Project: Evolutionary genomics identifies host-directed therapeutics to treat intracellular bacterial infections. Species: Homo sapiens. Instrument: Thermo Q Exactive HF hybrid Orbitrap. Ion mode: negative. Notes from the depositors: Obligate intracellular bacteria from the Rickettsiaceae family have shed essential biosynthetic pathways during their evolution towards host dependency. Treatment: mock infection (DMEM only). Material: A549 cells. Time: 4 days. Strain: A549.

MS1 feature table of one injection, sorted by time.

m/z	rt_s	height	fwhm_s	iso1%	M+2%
1501.9334	531	4.6e5	5	77	47
1504.9130	531	2.3e5	8	73	46
894.6553	531	2.8e5	14	67	20
301.7864	532	2.3e5	3	-	-
686.6236	532	3.4e5	5	50	46
711.4803	533	5.5e5	7	49	-
713.6430	533	1.5e6	5	48	15
710.6679	533	8.4e5	5	51	16
394.2631	533	7.6e5	17	-	-
738.6456	533	4.6e5	4	-	-
1527.9496	533	2.8e5	6	89	46
1381.9153	533	2.4e5	5	109	-
1359.9340	534	1.4e6	6	79	39
696.6534	534	4.9e5	5	57	17
1508.9425	534	2.0e5	7	68	-
711.9820	534	5.2e5	6	52	-
842.6660	535	7.7e5	6	57	18
739.6530	535	2.0e5	8	-	-
356.1717	535	1.7e5	22	-	-
666.6420	536	7.0e5	6	52	13
692.4722	536	2.4e5	7	77	-
683.6321	536	8.3e5	5	49	12
663.6442	536	3.6e5	6	40	-
1436.9710	536	2.7e5	8	-	-
680.6574	537	1.0e6	6	50	13
1407.9321	537	9.5e5	7	80	37
656.6133	537	1.9e5	5	-	-
757.6640	537	4.9e5	6	32	-
781.5709	537	4.3e5	15	48	-
751.6589	537	2.1e5	7	-	-
984.7654	538	7.1e5	7	-	-
705.6527	538	7.0e5	6	31	-
753.6827	538	4.5e5	6	52	19
509.3524	538	2.1e5	13	-	-
676.3934	538	1.9e5	14	-	-
466.3028	538	1.8e5	11	-	-
822.6179	538	9.4e5	13	-	-
970.7500	538	5.0e5	7	65	-
739.6647	538	3.5e5	5	38	-
1435.9630	538	3.3e5	9	-	-
626.5486	538	2.0e5	16	50	-
692.6574	539	7.3e5	6	-	-
301.7950	539	4.5e5	4	-	-
1000.7210	539	2.1e5	5	57	-
598.5176	539	2.0e5	15	-	-
395.2658	539	1.9e5	16	-	-
559.3477	539	1.7e5	10	43	-
756.6567	539	1.2e6	5	-	-
752.6798	539	9.5e5	5	-	-
728.6320	539	8.0e5	5	50	41
508.3500	539	6.1e5	16	-	-
367.2441	539	5.9e5	19	-	-
985.7686	539	4.8e5	6	36	-
746.6797	539	4.8e5	5	62	-
662.6463	539	4.0e5	5	-	-
369.2409	539	2.0e5	18	-	-
586.3277	539	1.9e5	13	-	-
724.9901	539	1.8e5	7	-	-
932.7350	540	1.5e6	5	61	-
700.6222	540	6.9e5	5	49	11
823.6204	540	5.8e5	13	-	-
1471.9625	540	5.7e5	8	92	-
1434.9510	540	4.6e5	6	-	-
738.6638	540	4.2e5	5	-	-
675.3908	540	3.6e5	14	-	-
776.6406	540	2.8e5	5	44	-
1014.7371	540	2.2e5	6	-	-
852.6438	540	2.0e5	5	-	-
918.7191	540	1.0e6	6	60	26
935.7064	540	2.0e5	6	-	-
1414.9765	540	4.0e5	7	-	-
780.5679	541	6.9e5	14	-	-
936.7063	541	2.0e5	8	46	-
1433.9484	542	5.1e5	6	-	-
1040.7531	542	3.6e5	5	49	-
961.7197	542	2.4e5	5	66	-
824.6185	542	2.2e5	15	40	-
944.7345	542	1.6e6	6	70	27
1026.7373	542	3.0e5	5	67	22
1347.9339	543	1.5e6	6	86	39
880.6822	543	3.1e5	5	52	-
941.7350	543	2.6e5	3	-	-
1369.9158	543	2.6e5	5	81	-
1499.9959	543	2.2e5	5	-	-
619.4624	544	2.5e5	13	-	-
301.7866	545	4.6e5	3	-	-
1504.9521	545	4.1e5	10	54	38
343.4883	545	1.7e5	7	-	-
1437.9909	545	8.4e5	6	91	43
686.4720	545	6.8e5	6	73	-
359.1533	545	2.0e5	14	-	-
1484.9439	546	3.6e5	9	67	42
256.0830	546	2.7e5	25	-	-
1400.1273	546	4.8e5	6	-	-
301.7945	547	8.9e5	4	-	-
1400.1675	547	6.1e5	7	78	-
350.2563	547	4.7e5	8	28	-
737.6313	547	4.6e5	6	58	-
720.6167	547	2.1e5	4	-	-
1400.2244	547	2.0e5	3	-	-
